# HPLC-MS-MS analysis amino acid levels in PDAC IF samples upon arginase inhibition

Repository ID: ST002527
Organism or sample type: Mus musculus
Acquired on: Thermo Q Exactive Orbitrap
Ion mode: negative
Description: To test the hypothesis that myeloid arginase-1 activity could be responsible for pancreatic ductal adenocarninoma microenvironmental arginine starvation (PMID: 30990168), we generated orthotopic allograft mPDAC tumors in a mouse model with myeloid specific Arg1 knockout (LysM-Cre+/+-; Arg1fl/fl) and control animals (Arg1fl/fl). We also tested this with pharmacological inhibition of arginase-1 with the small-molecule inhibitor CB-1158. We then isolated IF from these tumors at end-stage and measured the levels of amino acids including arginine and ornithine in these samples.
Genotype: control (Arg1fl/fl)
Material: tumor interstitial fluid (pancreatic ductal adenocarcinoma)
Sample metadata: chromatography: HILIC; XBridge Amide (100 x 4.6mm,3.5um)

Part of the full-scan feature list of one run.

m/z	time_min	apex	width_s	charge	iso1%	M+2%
383.2365	3.79	3.7e5	8	-	-	-
381.2220	3.79	2.5e5	5	-	-	-
267.1142	3.79	2.2e5	7	-	-	-
351.1947	3.79	2.1e5	8	-	-	-
195.1028	3.79	2.1e5	7	-	-	-
120.0383	3.79	1.7e5	199	-	-	-
149.0608	3.79	1.4e5	14	-	-	-
459.1659	3.79	1.3e5	7	-	-	-
325.2749	3.79	1.2e5	11	-	-	-
193.0870	3.79	1.2e5	13	-	-	-
166.0406	3.79	9.9e4	7	-	-	-
165.0409	3.81	5.7e5	13	-	-	-
407.0072	3.81	3.0e5	7	-	-	-
136.8917	3.81	3.0e5	10	-	-	-
307.2048	3.81	1.9e5	5	-	-	-
171.1029	3.81	1.9e5	32	-	-	-
248.9737	3.81	1.7e5	21	-	-	-
327.2906	3.81	1.2e5	8	-	-	-
287.2232	3.81	1.2e5	9	-	-	-
299.0261	3.81	1.1e5	6	-	-	-
151.1128	3.81	1.1e5	10	-	-	-
138.0197	3.83	3.5e5	11	-	-	-
433.2294	3.83	3.5e5	6	-	-	-
165.0194	3.83	3.4e5	24	-	-	-
417.2055	3.83	3.3e5	7	-	-	-
247.1702	3.83	3.3e5	10	-	-	-
91.0302	3.83	1.9e5	10	-	-	-
357.2199	3.83	1.6e5	7	-	-	-
401.2300	3.83	1.6e5	6	-	-	-
79.8090	3.83	9.3e4	7	-	-	-
121.0392	3.83	6.0e4	33	-	-	-
430.0144	3.85	3.5e5	6	-	-	-
213.1861	3.85	3.1e5	10	-	-	-
239.0924	3.85	2.8e5	12	-	-	-
344.1545	3.85	2.0e5	9	-	-	-
431.0507	3.85	1.9e5	9	-	-	-
164.0719	3.85	7.6e4	58	-	-	-
267.0903	3.85	4.8e4	35	-	-	-
373.2396	3.88	8.4e4	8	-	-	-
449.3638	3.88	7.4e4	12	-	-	-
201.1134	3.88	7.1e4	6	-	-	-
427.2728	3.88	5.7e4	7	-	-	-
211.1706	3.91	2.1e5	9	-	-	-
219.1059	3.91	1.3e5	9	-	-	-
307.2278	3.91	1.3e5	13	-	-	-
99.0451	3.91	6.7e4	26	-	-	-
305.1606	3.93	7.7e5	13	1	15	-
221.1548	3.93	4.8e5	13	1	16	-
339.1452	3.93	3.8e5	13	1	22	-
291.1967	3.93	2.3e5	9	-	-	-
405.2291	3.93	1.7e5	10	-	-	-
177.1650	3.93	1.4e5	10	-	-	-
245.1396	3.93	1.3e5	12	-	-	-
128.0530	3.93	9.0e4	18	-	-	-
209.1549	3.93	8.2e4	12	-	-	-
323.2234	3.93	7.9e4	12	-	-	-
319.1767	3.93	7.0e4	16	-	-	-
173.1184	3.93	6.2e4	13	-	-	-
73.8088	3.93	5.0e4	7	-	-	-
211.0978	3.93	3.4e4	12	-	-	-
331.2049	3.96	6.1e5	13	1	17	32
151.0402	3.96	2.6e5	55	-	-	-
155.0715	3.96	1.2e5	26	-	-	-
305.1893	3.96	5.1e4	12	-	-	-
376.9968	3.98	6.5e5	13	1	10	28
167.8777	3.98	1.4e5	12	-	-	-
169.8776	3.98	1.4e5	13	-	-	-
249.0324	3.98	1.2e5	10	-	-	-
393.2049	3.98	8.5e4	13	-	-	-
113.0609	3.98	8.1e4	18	-	-	-
146.0249	3.98	6.5e4	15	-	-	-
253.1810	3.98	5.7e4	20	-	-	-
473.3632	3.98	5.5e4	12	-	-	-
283.1552	3.98	4.5e4	10	-	-	-
185.1548	4.01	1.3e5	15	-	-	-
255.1970	4.01	1.1e5	13	-	-	-
329.1891	4.01	1.0e5	12	-	-	-
281.1159	4.01	9.1e4	16	-	-	-
303.1732	4.01	8.5e4	10	-	-	-
185.0821	4.01	8.3e4	25	-	-	-
455.0130	4.01	8.3e4	9	-	-	-
60.0198	4.01	7.0e4	6	-	-	-
219.1390	4.01	5.1e4	13	-	-	-
156.9977	4.01	4.5e4	10	-	-	-
404.0162	4.01	4.5e4	13	-	-	-
116.0255	4.01	3.1e4	15	-	-	-
359.2232	4.03	7.3e5	10	1	26	-
118.9042	4.03	5.9e5	13	-	-	-
335.2231	4.03	5.1e5	16	1	20	-
281.2126	4.03	3.0e5	10	1	19	-
120.9013	4.03	2.0e5	13	-	-	-
417.1563	4.03	1.7e5	10	1	22	-
291.1454	4.03	1.2e5	13	-	-	-
377.2323	4.03	7.1e4	22	-	-	-
477.1763	4.03	6.3e4	12	-	-	-
253.0508	4.03	4.7e4	12	-	-	-
207.1392	4.03	3.8e4	15	-	-	-
215.0151	4.03	3.3e4	7	-	-	-
116.9072	4.05	6.6e5	13	-	-	-
123.0453	4.05	5.9e5	13	1	9	-
447.1349	4.05	4.9e5	9	1	19	-
160.8971	4.05	4.9e5	13	-	-	-
315.1732	4.05	2.1e5	10	1	22	30
68.9958	4.05	1.3e5	12	-	-	-
377.1743	4.05	1.3e5	9	-	-	-
395.1999	4.05	5.6e4	9	-	-	-
453.1326	4.05	5.3e4	7	-	-	-
102.0560	4.05	4.1e4	74	-	-	-
139.0402	4.05	3.9e4	10	-	-	-
175.1495	4.05	3.5e4	7	-	-	-
109.0044	4.05	2.9e4	12	-	-	-
146.9085	4.08	6.2e5	9	-	-	-
162.8941	4.08	5.0e5	13	-	-	-
277.1577	4.08	2.9e5	7	-	-	-
148.9067	4.08	2.6e5	10	-	-	-
257.1759	4.08	2.6e5	10	-	-	-
339.1584	4.08	1.4e5	7	-	-	-
337.1686	4.08	6.7e4	7	-	-	-
313.1811	4.08	6.7e4	9	-	-	-
217.0175	4.08	5.6e4	9	-	-	-
261.1862	4.08	5.5e4	7	-	-	-
191.1079	4.08	4.8e4	16	-	-	-
141.0216	4.08	4.3e4	10	-	-	-
173.9867	4.08	4.0e4	6	-	-	-
197.0933	4.08	3.6e4	35	-	-	-
92.0256	4.08	3.4e4	12	-	-	-
139.0514	4.08	2.7e4	15	-	-	-
171.1392	4.10	7.8e5	10	1	9	-
362.7147	4.10	4.9e5	10	-	-	-
155.8743	4.10	4.4e5	9	-	-	-
207.0123	4.10	3.7e5	9	-	-	-
265.1810	4.10	3.4e5	13	1	19	-
293.1759	4.10	3.4e5	7	1	15	-
178.8806	4.10	2.9e5	7	-	-	-
183.1392	4.10	2.2e5	10	-	-	-
157.8723	4.10	2.1e5	9	-	-	-
118.0412	4.10	2.0e5	9	-	-	-
209.1184	4.10	1.7e5	9	-	-	-
164.8912	4.10	1.6e5	13	-	-	-
180.8791	4.10	1.4e5	6	-	-	-
149.1336	4.10	1.4e5	9	-	-	-
468.9318	4.10	1.2e5	6	-	-	-
323.1845	4.10	1.2e5	9	-	-	-
279.1543	4.10	1.1e5	7	-	-	-
361.2002	4.10	7.7e4	9	-	-	-
483.3703	4.10	7.5e4	6	-	-	-
141.0224	4.10	6.7e4	26	-	-	-
159.8695	4.10	6.2e4	6	-	-	-
165.1286	4.10	6.2e4	7	-	-	-
141.0111	4.10	6.1e4	25	-	-	-
218.9970	4.10	3.8e4	26	-	-	-
154.0512	4.10	3.6e4	7	-	-	-
105.9604	4.10	3.3e4	7	-	-	-
193.1235	4.13	5.5e5	9	1	12	-
360.7150	4.13	4.7e5	10	-	-	-
163.1130	4.13	4.3e5	9	1	10	-
275.1419	4.13	4.3e5	8	1	13	28
337.1428	4.13	2.1e5	7	-	-	-
481.3540	4.13	1.8e5	7	-	-	-
224.8036	4.13	1.7e5	7	-	-	-
279.1239	4.13	1.6e5	9	-	-	-
321.1685	4.13	1.6e5	7	-	-	-
215.8378	4.13	1.6e5	7	-	-	-
114.9363	4.13	1.5e5	51	-	-	-
479.3377	4.13	1.4e5	6	-	-	-
375.2182	4.13	1.3e5	13	-	-	-
269.1394	4.13	1.2e5	10	-	-	-
226.8013	4.13	1.2e5	7	-	-	-
347.1999	4.13	9.8e4	11	-	-	-
377.2003	4.13	8.8e4	10	-	-	-
207.1027	4.13	8.7e4	11	-	-	-
229.1808	4.13	8.2e4	13	-	-	-
217.8361	4.13	7.3e4	6	-	-	-
185.0280	4.13	6.7e4	7	-	-	-
449.1511	4.13	6.5e4	7	-	-	-
335.1537	4.13	5.6e4	6	-	-	-
355.1405	4.13	5.0e4	7	-	-	-
197.1185	4.13	2.8e4	29	-	-	-
116.9345	4.15	6.6e4	59	-	-	-
263.1654	4.15	6.3e4	13	-	-	-
110.0248	4.15	4.2e4	93	-	-	-
203.0020	4.15	3.2e4	20	-	-	-
134.8948	4.17	7.8e5	7	-	-	-
123.9021	4.17	5.4e5	20	-	-	-
157.0871	4.17	2.8e5	10	-	-	-
248.0800	4.17	2.7e5	8	2	30	-
136.8918	4.17	2.2e5	7	-	-	-
227.1655	4.17	1.8e5	10	-	-	-
309.2075	4.17	1.2e5	13	-	-	-
429.2270	4.17	8.8e4	6	-	-	-
147.1180	4.17	8.5e4	8	-	-	-
236.0783	4.17	6.5e4	6	-	-	-
251.1650	4.17	3.5e4	6	-	-	-
307.1917	4.17	3.2e4	8	-	-	-
313.2386	4.20	3.8e5	8	1	24	-
483.1769	4.20	2.6e5	8	-	-	-
155.1079	4.20	2.3e5	8	-	-	-
167.1079	4.20	2.2e5	8	-	-	-
125.9002	4.20	1.8e5	20	-	-	-
315.1969	4.20	1.4e5	10	-	-	-
467.2029	4.20	1.2e5	8	-	-	-
481.1876	4.20	1.2e5	7	-	-	-
297.1469	4.20	1.1e5	6	-	-	-
244.1379	4.20	1.0e5	7	-	-	-
285.2074	4.20	9.2e4	7	-	-	-
129.0388	4.20	8.4e4	103	-	-	-
379.2491	4.20	8.3e4	16	-	-	-
359.1907	4.20	8.3e4	6	-	-	-
201.1498	4.20	8.1e4	6	-	-	-
199.1341	4.20	7.6e4	14	-	-	-
283.1916	4.20	7.4e4	8	-	-	-
251.1418	4.20	7.2e4	6	-	-	-
127.8974	4.20	6.7e4	17	-	-	-
287.2231	4.20	6.1e4	11	-	-	-
96.3019	4.20	5.6e4	6	-	-	-
288.1818	4.20	5.4e4	7	-	-	-
281.1762	4.20	5.3e4	11	-	-	-
459.1326	4.20	5.0e4	9	-	-	-
295.1534	4.20	4.6e4	7	-	-	-
167.0202	4.20	4.4e4	7	-	-	-
241.1448	4.20	3.9e4	19	-	-	-
229.1445	4.20	3.1e4	8	-	-	-
195.1028	4.20	2.9e4	6	-	-	-
465.1664	4.22	5.5e5	7	1	16	-
185.1184	4.22	4.9e5	9	1	10	-
389.1918	4.22	3.5e5	7	1	20	-
253.1447	4.22	3.2e5	9	-	-	-
211.1341	4.22	3.2e5	9	-	-	-
333.2078	4.22	2.9e5	9	1	18	-
353.2339	4.22	2.4e5	7	-	-	-
297.1347	4.22	2.1e5	7	-	-	-
383.2444	4.22	2.1e5	7	-	-	-
436.2838	4.22	2.1e5	7	-	-	-
357.1558	4.22	2.0e5	6	-	-	-
143.1078	4.22	2.0e5	16	-	-	-
163.0766	4.22	1.9e5	7	-	-	-
171.0123	4.22	1.1e5	7	-	-	-
249.1265	4.22	1.1e5	6	-	-	-
464.3146	4.22	1.1e5	6	-	-	-
369.2290	4.22	1.0e5	7	-	-	-
329.2339	4.22	1.0e5	7	-	-	-
480.3102	4.22	1.0e5	7	-	-	-
183.1029	4.22	8.7e4	9	-	-	-
462.2990	4.22	8.4e4	7	-	-	-
233.1184	4.22	8.1e4	7	-	-	-
179.0117	4.22	8.0e4	27	-	-	-
173.1183	4.22	7.8e4	9	-	-	-
349.2021	4.22	7.4e4	9	-	-	-
199.0072	4.22	6.7e4	9	-	-	-
389.2104	4.22	6.6e4	7	-	-	-
89.0219	4.22	6.6e4	25	-	-	-
159.0665	4.22	6.6e4	23	-	-	-
349.2153	4.22	6.3e4	7	-	-	-
227.1290	4.22	6.2e4	8	-	-	-
163.0402	4.22	6.1e4	14	-	-	-
235.1340	4.22	5.7e4	9	-	-	-
311.1271	4.22	5.7e4	9	-	-	-
121.1023	4.22	5.2e4	7	-	-	-
327.2178	4.22	5.2e4	7	-	-	-
479.1296	4.22	4.8e4	9	-	-	-
264.1373	4.22	4.4e4	6	-	-	-
367.2138	4.22	4.3e4	6	-	-	-
96.9697	4.22	3.9e4	13	-	-	-
177.0923	4.22	3.5e4	7	-	-	-
333.1114	4.24	3.4e5	9	1	15	27
410.2015	4.24	9.2e4	9	-	-	-
112.9225	4.24	5.8e4	30	-	-	-
211.9864	4.24	2.8e4	14	-	-	-
172.9580	4.27	1.4e5	14	-	-	-
220.9960	4.27	5.4e4	22	-	-	-
120.0167	4.27	3.9e4	43	-	-	-
196.9944	4.27	3.9e4	14	-	-	-
117.0557	4.27	3.5e4	72	-	-	-
169.8776	4.27	3.4e4	26	-	-	-
228.9933	4.27	3.0e4	12	-	-	-
179.0383	4.29	5.0e5	91	-	-	-
208.9347	4.29	3.2e5	14	-	-	-
173.0044	4.29	2.6e5	11	-	-	-
226.9966	4.29	1.0e5	11	-	-	-
250.9817	4.29	9.7e4	10	-	-	-
175.0014	4.29	9.0e4	13	-	-	-
156.9840	4.29	5.1e4	23	-	-	-
286.9119	4.29	4.1e4	16	-	-	-
225.0169	4.29	3.8e4	20	-	-	-
468.9319	4.29	3.5e4	16	-	-	-
115.0595	4.29	2.9e4	73	-	-	-
119.0171	4.32	5.8e5	64	-	-	-
201.0256	4.32	3.0e5	23	1	9	13
210.9317	4.32	1.2e5	14	-	-	-
314.9803	4.32	1.1e5	25	-	-	-
299.0064	4.32	9.4e4	23	-	-	-
400.0034	4.32	6.4e4	13	-	-	-
203.9972	4.32	4.8e4	16	-	-	-
194.9558	4.32	4.3e4	19	-	-	-
173.9949	4.32	3.5e4	22	-	-	-
180.0879	4.32	3.1e4	63	-	-	-
141.0245	4.32	2.9e4	7	-	-	-
121.0140	4.32	2.9e4	26	-	-	-
232.9248	4.32	2.7e4	20	-	-	-
124.9914	4.32	2.7e4	12	-	-	-
157.0439	4.32	2.5e4	70	-	-	-
252.0098	4.32	2.3e4	16	-	-	-
60.0296	4.32	1.8e4	12	-	-	-
149.0010	4.34	2.2e5	27	-	-	-
192.9587	4.34	1.3e5	22	-	-	-
234.9760	4.34	8.6e4	45	-	-	-
84.9515	4.34	7.2e4	35	-	-	-
241.0121	4.34	6.4e4	28	-	-	-
396.9839	4.34	2.9e4	12	-	-	-
114.0561	4.36	5.6e5	226	-	-	-
238.9939	4.36	1.1e5	32	-	-	-
126.9010	4.36	9.0e4	10	-	-	-
404.0160	4.36	4.4e4	25	-	-	-
235.9739	4.36	3.9e4	59	-	-	-
68.9958	4.36	3.7e4	29	-	-	-
236.9712	4.36	3.3e4	46	-	-	-
138.9877	4.36	3.3e4	45	-	-	-
213.0060	4.36	2.5e4	9	-	-	-
168.9143	4.36	2.3e4	12	-	-	-
150.0562	4.36	2.2e4	52	-	-	-
82.9545	4.39	2.4e5	39	-	-	-
126.9001	4.39	8.7e4	10	-	-	-
141.0226	4.39	8.6e4	19	-	-	-
89.0276	4.39	6.1e4	14	-	-	-
126.9435	4.39	4.4e4	17	-	-	-
171.0277	4.39	3.8e4	28	-	-	-
89.0473	4.39	3.3e4	58	-	-	-
109.0294	4.39	2.8e4	32	-	-	-
237.9945	4.41	9.4e4	17	-	-	-
60.0198	4.41	5.2e4	9	-	-	-
126.0310	4.41	2.4e4	65	-	-	-
142.9752	4.44	8.9e4	74	-	-	-
156.9849	4.44	5.0e4	51	-	-	-
219.9776	4.44	3.8e4	38	-	-	-
126.8888	4.44	2.2e4	35	-	-	-
231.9921	4.46	2.2e5	39	-	-	-
306.9240	4.49	3.6e5	32	-	-	-
178.8806	4.49	2.1e5	28	-	-	-
180.8791	4.49	8.2e4	29	-	-	-
156.9843	4.49	5.8e4	39	-	-	-
211.8826	4.49	5.6e4	35	-	-	-
119.0306	4.49	3.0e4	76	-	-	-
293.0047	4.49	2.6e4	10	-	-	-
156.9378	4.49	2.3e4	25	-	-	-
140.9711	4.51	4.1e4	20	-	-	-
417.2994	4.53	3.4e4	35	-	-	-
89.0019	4.53	3.2e4	32	-	-	-
126.9100	4.56	9.1e4	38	-	-	-
249.8079	4.56	8.3e4	23	-	-	-
60.0198	4.56	5.2e4	15	-	-	-
155.8743	4.58	2.2e5	35	-	-	-
247.8098	4.58	1.8e5	22	-	-	-
60.0180	4.58	6.0e4	9	-	-	-
235.9536	4.58	4.2e4	32	-	-	-
159.8694	4.58	3.8e4	19	-	-	-
119.0393	4.58	2.5e4	10	-	-	-
138.0935	4.58	2.0e4	39	-	-	-
96.9697	4.58	1.9e4	9	-	-	-
313.0788	4.58	1.9e4	17	-	-	-
159.0858	4.58	1.6e4	12	-	-	-
186.1137	4.58	1.6e4	16	-	-	-
242.0072	4.61	1.9e5	39	1	15	-
127.0013	4.61	1.4e5	71	-	-	-
141.0114	4.61	1.0e5	53	-	-	-
211.0588	4.61	9.5e4	38	-	-	-
141.0124	4.61	9.4e4	17	-	-	-
100.9336	4.61	3.7e4	36	-	-	-
126.9214	4.61	3.0e4	35	-	-	-
268.0309	4.61	2.5e4	25	-	-	-
140.0355	4.61	2.4e4	67	-	-	-
140.9978	4.61	2.2e4	45	-	-	-
249.0075	4.61	2.2e4	43	-	-	-
182.0461	4.63	3.0e5	49	1	10	-
223.0200	4.63	1.7e5	30	-	-	-
143.0212	4.63	9.6e4	146	-	-	-
141.0228	4.63	9.0e4	29	-	-	-
130.9442	4.63	8.0e4	46	-	-	-
141.0622	4.63	4.5e4	73	-	-	-
169.0176	4.63	3.3e4	42	-	-	-
92.0477	4.63	3.1e4	70	-	-	-
167.9318	4.63	2.7e4	38	-	-	-
154.0511	4.63	1.8e4	12	-	-	-
130.0591	4.65	3.9e5	41	-	-	-
188.9517	4.65	7.6e4	51	-	-	-
190.9488	4.65	5.4e4	39	-	-	-
181.0507	4.65	4.8e4	28	-	-	-
129.0507	4.65	4.4e4	33	-	-	-
201.9817	4.65	3.9e4	39	-	-	-
129.0607	4.65	3.8e4	32	-	-	-
140.9726	4.65	3.5e4	10	-	-	-
174.0990	4.65	3.2e4	61	-	-	-
129.0602	4.65	3.1e4	29	-	-	-
160.8421	4.65	2.3e4	32	-	-	-
183.1391	4.65	2.0e4	10	-	-	-
414.2139	4.68	9.7e4	16	1	24	-
125.9002	4.68	8.7e4	39	-	-	-
227.0328	4.68	7.3e4	39	-	-	-
214.0334	4.68	3.4e4	38	-	-	-
238.9868	4.68	2.8e4	33	-	-	-
171.0776	4.68	2.7e4	50	-	-	-
